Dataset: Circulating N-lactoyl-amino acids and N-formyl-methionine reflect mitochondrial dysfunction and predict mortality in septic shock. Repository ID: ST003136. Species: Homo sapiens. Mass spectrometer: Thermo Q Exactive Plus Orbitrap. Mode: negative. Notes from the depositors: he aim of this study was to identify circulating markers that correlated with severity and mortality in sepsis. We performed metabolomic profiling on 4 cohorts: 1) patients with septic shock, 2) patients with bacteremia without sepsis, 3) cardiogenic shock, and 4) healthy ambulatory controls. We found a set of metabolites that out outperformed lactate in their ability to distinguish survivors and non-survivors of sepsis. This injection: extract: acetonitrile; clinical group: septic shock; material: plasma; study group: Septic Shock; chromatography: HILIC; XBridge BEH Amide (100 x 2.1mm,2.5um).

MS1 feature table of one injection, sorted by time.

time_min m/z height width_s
5.53 337.928 2.7e5 12
5.53 675.902 2.4e5 5
5.53 718.848 2.4e5 6
5.53 244.994 2.4e5 6
5.53 442.946 2.3e5 3
5.53 484.938 2.3e5 6
5.53 187.997 2.2e5 5
5.53 680.913 2.1e5 5
5.53 344.969 2.0e5 5
5.53 190.024 1.9e5 3
5.53 144.006 1.8e5 5
5.53 424.917 1.8e5 7
5.53 157.008 1.8e5 13
5.53 260.064 1.6e5 3
5.53 776.889 1.6e5 7
5.53 89.038 1.5e5 3
5.53 172.002 1.4e5 6
5.53 119.045 1.1e5 9
5.53 386.961 1.1e5 5
5.53 288.984 1.1e5 5
5.53 141.955 1.0e5 16
5.53 356.923 9.7e4 14
5.53 219.051 9.4e4 5
5.53 326.953 9.1e4 13
5.53 816.825 8.7e4 6
5.55 370.078 4.9e5 5
5.55 92.048 3.3e5 6
5.55 219.038 2.7e5 8
5.55 408.034 1.9e5 5
5.55 297.103 1.8e5 19
5.55 197.104 1.3e5 8
5.55 157.009 1.3e5 12
5.55 241.984 9.5e4 5
5.55 156.859 8.2e4 16
5.55 157.132 7.5e4 13
5.57 168.078 1.1e6 12
5.57 228.039 9.5e5 5
5.57 130.062 7.7e5 3
5.57 266.055 5.7e5 6
5.57 156.977 2.2e5 15
